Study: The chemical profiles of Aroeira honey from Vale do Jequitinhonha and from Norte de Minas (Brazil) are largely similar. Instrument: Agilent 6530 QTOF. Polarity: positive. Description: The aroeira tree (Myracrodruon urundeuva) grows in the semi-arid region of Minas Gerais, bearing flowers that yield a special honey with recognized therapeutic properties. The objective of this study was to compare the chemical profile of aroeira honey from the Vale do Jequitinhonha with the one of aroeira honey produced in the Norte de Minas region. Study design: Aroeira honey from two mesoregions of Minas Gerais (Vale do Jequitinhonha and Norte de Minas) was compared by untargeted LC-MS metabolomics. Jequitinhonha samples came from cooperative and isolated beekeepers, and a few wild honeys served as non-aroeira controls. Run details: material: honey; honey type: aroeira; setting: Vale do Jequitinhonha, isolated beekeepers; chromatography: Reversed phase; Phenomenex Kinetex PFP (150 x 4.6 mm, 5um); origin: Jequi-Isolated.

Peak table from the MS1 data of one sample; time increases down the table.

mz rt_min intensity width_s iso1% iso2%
211.005 10.46 1.8e3 6 - -
139.006 10.46 1.6e3 5 - -
315.154 10.46 1.5e3 11 - -
124.991 10.46 1.4e3 8 - -
343.173 10.46 1.1e3 4 - -
125.060 10.46 1.0e3 4 - -
110.070 10.46 9.2e2 5 - -
123.117 10.47 2.1e3 4 - -
315.157 10.47 1.7e3 5 - -
279.158 10.47 1.1e3 6 - -
201.122 10.47 1.0e3 13 - -
143.062 10.47 9.8e2 13 - -
233.137 10.47 8.5e2 6 - -
219.061 10.48 1.6e3 9 - -
229.016 10.48 1.4e3 8 - -
289.125 10.48 9.7e2 18 - -
393.107 10.48 8.7e2 4 - -
394.299 10.48 8.7e2 27 - -
241.944 10.49 3.2e3 115 - -
138.089 10.49 1.8e3 9 - -
161.058 10.50 1.6e3 4 - -
279.162 10.50 1.3e3 5 - -
312.167 10.50 1.2e3 2 - -
204.981 10.50 9.8e2 4 - -
121.099 10.50 9.5e2 6 - -
215.127 10.50 9.0e2 6 - -
303.178 10.50 1.9e3 13 - -
539.268 10.50 1.0e3 4 - -
151.110 10.50 9.9e2 5 - -
267.110 10.50 9.4e2 5 - -
159.081 10.50 8.9e2 6 - -
104.050 10.50 8.6e2 6 - -
217.105 10.51 1.4e3 8 - -
133.065 10.51 1.2e3 3 - -
209.155 10.51 1.0e3 6 - -
200.061 10.52 2.1e3 11 - -
199.065 10.52 2.0e3 8 - -
150.113 10.52 1.4e3 9 - -
394.301 10.52 1.2e3 14 - -
473.828 10.52 9.9e2 28 - -
179.143 10.53 2.7e3 22 - -
181.067 10.53 1.6e3 3 - -
355.129 10.53 1.2e3 4 - -
199.062 10.53 1.1e3 6 - -
116.929 10.53 8.6e2 3 - -
245.074 10.53 8.5e2 7 - -
318.162 10.54 9.5e2 6 - -
421.206 10.54 8.6e2 4 - -
477.201 10.55 1.0e3 7 - -
139.007 10.55 9.2e2 6 - -
144.103 10.55 8.6e2 11 - -
130.066 10.56 1.4e3 4 - -
287.112 10.56 1.3e3 10 - -
388.134 10.56 1.1e3 6 - -
377.213 10.56 9.0e2 11 - -
194.117 10.56 8.7e2 14 - -
130.028 10.56 1.1e3 19 - -
134.895 10.56 9.7e2 6 - -
245.101 10.56 8.5e2 4 - -
128.952 10.57 1.5e3 11 - -
369.065 10.57 1.2e3 20 - -
255.124 10.57 8.5e2 5 - -
281.094 10.58 2.1e3 4 - -
382.150 10.58 1.4e3 29 - -
215.124 10.58 1.0e3 7 - -
377.179 10.58 9.2e2 6 - -
217.109 10.59 2.2e3 10 - -
307.113 10.59 1.2e3 7 - -
267.117 10.59 1.2e3 6 - -
124.039 10.59 9.8e2 9 - -
251.090 10.59 8.6e2 10 - -
105.034 10.60 1.3e3 28 - -
155.070 10.60 1.2e3 5 - -
273.184 10.60 1.1e3 15 - -
152.903 10.60 1.1e3 43 - -
279.159 10.61 1.4e3 9 - -
162.112 10.61 1.1e3 8 - -
239.128 10.61 1.0e3 12 - -
325.275 10.61 9.8e2 5 - -
353.305 10.61 1.8e3 6 - -
126.947 10.61 1.1e3 14 - -
275.237 10.61 1.0e3 4 - -
151.113 10.61 8.7e2 4 - -
173.080 10.62 3.0e3 8 - -
251.126 10.62 2.1e3 5 - -
189.051 10.62 1.8e3 5 - -
339.137 10.62 1.7e3 7 - -
106.041 10.62 9.1e2 4 - -
443.250 10.62 9.0e2 3 - -
167.071 10.63 1.8e3 3 - -
235.045 10.63 1.7e3 4 - -
460.275 10.63 1.7e3 4 - -
128.955 10.63 1.4e3 4 - -
177.023 10.63 1.2e3 5 - -
225.017 10.63 1.1e3 3 - -
355.105 10.64 2.1e3 4 - -
240.995 10.64 1.4e3 3 - -
313.176 10.64 1.3e3 4 - -
356.104 10.64 1.1e3 3 - -
245.078 10.64 1.0e3 5 - -
